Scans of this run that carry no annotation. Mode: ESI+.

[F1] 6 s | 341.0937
59.0628[4] 127.0890[2] 152.0649[6] 165.0698[6] 167.0807[2] 214.9520[9] 220.9890[3] 229.0399[6] 240.9920[2] 247.0530[3] 258.1461[3] 258.9472[3] 265.0655[3] 267.1133[3] 280.9236[3] 281.1450[2] 296.9521[6] 341.0900[100]

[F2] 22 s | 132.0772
56.0506[2] 57.0582[2] 69.0685[7] 72.0535[1] 86.0582[2] 86.0952[90] 87.0465[2] 87.0549[3] 90.0529[43] 100.1151[1] 114.0619[2] 132.0738[100]

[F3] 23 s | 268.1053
114.8926[7] 122.0704[5] 123.0722[10] 136.0611[70] 149.9905[11] 150.0143[5] 151.9817[7] 156.0417[8] 185.9582[52] 186.9938[10] 192.0376[6] 208.0024[5] 209.0791[7] 209.9933[15] 210.0491[100] 229.9775[8] 231.9738[6] 268.1038[76]

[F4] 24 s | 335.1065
96.9222[11] 112.8955[70] 114.0369[13] 135.0021[41] 136.9386[4] 154.8797[7] 160.0413[75] 176.0696[65] 189.0686[5] 219.0254[26] 236.8802[4] 252.8576[52] 252.9136[7] 260.9279[8] 274.9641[14] 276.9033[11] 276.9620[14] 335.1106[100]

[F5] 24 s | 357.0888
80.9493[2] 112.8957[2] 135.0023[55] 164.0261[2] 166.9511[2] 181.0741[4] 182.0237[15] 192.0394[2] 192.9656[2] 193.0040[2] 193.0408[4] 198.0515[35] 239.0776[2] 244.9542[7] 274.9636[40] 299.0078[15] 313.0974[6] 357.0883[100]

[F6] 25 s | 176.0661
70.0656[2] 71.0710[2] 91.0512[1] 98.0253[1] 116.0719[1] 118.0879[1] 134.0178[2] 134.0399[1] 135.0029[41] 141.0893[1] 159.0797[1] 159.1019[2] 176.0656[100]

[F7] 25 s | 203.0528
70.0656[1] 83.0010[1] 101.0088[1] 104.9914[2] 116.0734[1] 120.9662[48] 135.0054[1] 143.0548[1] 162.0484[2] 172.1069[1] 203.0525[100]

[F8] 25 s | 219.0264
85.0308[1] 120.9654[2] 135.0014[1] 136.9404[100] 159.0506[3] 160.0760[1] 177.0573[1] 202.0876[2] 219.0260[28]

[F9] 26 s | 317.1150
135.0021[1] 136.9399[23] 148.9408[1] 150.9742[1] 152.9753[7] 164.0309[1] 166.9492[3] 172.9577[1] 196.9566[1] 218.9412[10] 234.9154[5] 234.9810[1] 235.0585[2] 235.1266[1] 256.9813[6] 300.1467[1] 300.1918[1] 317.1147[100]

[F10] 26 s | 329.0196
104.9909[7] 135.0023[82] 164.0292[3] 164.9409[3] 165.0321[3] 176.0075[2] 176.0639[6] 186.9950[3] 214.0069[2] 217.0058[6] 246.9511[18] 247.0103[16] 247.0678[2] 247.0932[3] 260.9292[2] 268.9596[4] 285.0115[3] 329.0175[100]

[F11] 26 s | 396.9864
135.0025[17] 150.9762[47] 202.9671[2] 210.0541[1] 217.0053[5] 232.9784[5] 233.0582[1] 238.0489[2] 267.1208[1] 279.0627[1] 284.9785[2] 299.0079[21] 314.9818[100] 315.0910[5] 336.9260[1] 337.0605[1] 353.0885[7] 396.9871[30]

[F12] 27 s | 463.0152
135.0019[58] 150.9771[2] 186.9956[4] 217.0090[7] 255.1323[2] 299.0093[100] 299.1184[2] 306.9128[2] 342.0112[2] 342.9318[2] 380.9999[3] 381.0363[2] 381.0776[3] 381.1566[3] 402.9372[3] 405.0276[2] 405.0671[2] 463.0135[54]

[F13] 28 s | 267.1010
98.9911[8] 122.0697[100] 123.0771[22] 124.0773[17] 145.0557[9] 146.0422[39] 150.9778[21] 191.0810[8] 193.0869[9] 207.0149[9] 207.0501[21] 207.0890[12] 207.1008[12] 209.0578[22] 226.0472[29] 230.9839[18] 249.1477[22] 250.1176[10]

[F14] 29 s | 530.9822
120.9686[8] 136.9456[8] 186.9934[9] 202.9672[27] 268.9975[20] 275.1639[10] 284.9691[48] 366.9660[10] 390.9567[6] 391.0053[6] 401.1850[7] 448.9704[45] 448.9947[16] 449.0581[7] 449.1777[7] 471.0432[7] 494.9894[7] 530.9813[100]

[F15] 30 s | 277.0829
112.8933[2] 115.0367[1] 135.0025[6] 136.9413[1] 139.0041[1] 143.0827[1] 144.9728[1] 157.0505[8] 173.1590[1] 191.1643[2] 194.0402[1] 203.0956[4] 214.9425[1] 216.9937[23] 231.0904[2] 236.0747[1] 259.1643[1] 277.0833[100]

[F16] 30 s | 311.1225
59.0604[10] 111.0462[14] 123.0819[11] 135.0834[15] 181.0831[13] 191.1087[15] 194.1558[10] 209.1155[96] 229.1417[18] 237.1099[100] 250.9448[16] 251.1711[38] 255.1229[36] 266.1942[10] 293.1684[15] 293.1783[18] 294.1831[9] 294.2081[12]

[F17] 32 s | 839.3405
425.1358[41] 453.1672[100] 839.3400[18]

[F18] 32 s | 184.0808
82.9977[100] 84.0847[3] 91.0531[1] 101.0087[45] 101.1095[2] 111.0039[4] 124.0243[56] 124.0770[2] 125.0249[2] 126.0215[1] 143.0192[11] 143.0546[50] 161.0658[3] 166.0458[2] 167.1064[1] 184.0824[23]

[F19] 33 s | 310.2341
101.0611[3] 105.0683[4] 149.0273[3] 181.0436[5] 209.0900[4] 237.1082[4] 249.9767[4] 250.1777[72] 251.1231[6] 261.0149[4] 261.0233[4] 265.1789[28] 269.0612[28] 292.2237[5] 293.0471[6] 293.1767[14] 293.2012[11] 310.2358[100]

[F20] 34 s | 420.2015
91.0564[3] 111.0469[2] 119.0488[83] 129.0539[6] 137.0595[4] 147.0654[7] 249.1057[3] 265.1053[40] 267.1227[3] 283.1169[100] 283.1477[4] 360.0034[3] 385.1682[17] 402.1553[2] 403.1731[89] 403.2395[8] 403.2801[3] 403.3393[3]

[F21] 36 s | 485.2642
69.0480[2] 71.0619[26] 99.0922[1] 101.0605[1] 119.0878[1] 124.9858[1] 283.1960[1] 284.1763[1] 387.1846[1] 425.0711[1] 425.1273[3] 427.1192[1] 427.1484[1] 467.3388[1] 468.2898[1] 468.3431[3] 483.7185[1] 485.2598[100]

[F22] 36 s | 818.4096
105.0690[1] 119.0853[10] 135.0786[3] 267.1182[2] 281.1393[5] 295.1175[1] 387.1786[30] 397.2027[2] 404.2044[25] 415.2116[100] 432.2389[67] 818.4142[47]

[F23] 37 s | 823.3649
409.1615[29] 437.1938[100] 453.1705[2] 823.3676[35]

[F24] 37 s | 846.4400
119.0855[12] 135.0797[4] 281.1381[8] 295.1168[2] 397.2010[3] 413.8916[1] 415.2109[100] 432.2377[55] 846.4418[25]

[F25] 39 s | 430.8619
105.0675[3] 107.0839[2] 119.0840[4] 129.0552[3] 133.0639[100] 135.0785[2] 147.0647[3] 151.0726[1] 261.1017[1] 279.1219[20] 281.1336[2] 297.1320[84] 348.9927[4] 355.0939[2] 413.1975[2] 413.2174[2] 414.2016[3] 415.2118[16]

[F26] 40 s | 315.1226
105.0326[12] 131.0845[3] 149.0587[100] 150.9762[2] 183.0023[2] 187.1129[15] 195.0083[5] 199.1204[2] 213.1205[2] 227.1492[2] 255.0548[2] 257.1103[2] 262.2273[2] 279.2282[4] 280.2384[5] 297.1941[2] 297.2361[5] 298.2735[2]

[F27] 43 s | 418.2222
119.0852[38] 120.0889[35] 121.0917[12] 122.0975[2] 133.0635[4] 135.0786[6] 136.0847[4] 137.0846[2] 191.1036[3] 249.1116[2] 267.1245[3] 298.1277[2] 377.1251[3] 383.2278[2] 400.2121[2] 401.2068[3] 401.2955[2] 418.2194[100]

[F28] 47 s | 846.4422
119.0857[8] 135.0800[2] 281.1374[6] 295.1175[1] 397.2010[2] 415.2110[100] 432.2373[34] 846.4405[21]

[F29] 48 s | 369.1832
55.0574[2] 83.0497[9] 129.0713[1] 147.1147[1] 175.0150[7] 227.0483[3] 257.0585[12] 301.1450[1] 313.1199[100] 331.3172[3] 352.2768[4] 369.1811[85]

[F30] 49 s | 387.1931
83.0496[3] 84.0531[1] 105.0692[1] 147.1172[1] 173.1273[1] 175.0146[21] 227.0467[2] 231.0760[4] 257.0591[2] 258.0589[2] 275.0676[7] 313.1210[13] 314.1224[36] 327.0738[1] 331.1291[68] 369.1826[2] 370.1848[64] 387.1926[100]

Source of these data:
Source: Homo sapiens
Strain: HuH-7 Lok
Time: 24 h
Treatment: oleic acid 200 uM
Medium: delipidated serum DMEM
Genotype: GCKR P446L overexpression
Method: positive mode QTOF lipidomics
Material: cultured hepatoma cells
Data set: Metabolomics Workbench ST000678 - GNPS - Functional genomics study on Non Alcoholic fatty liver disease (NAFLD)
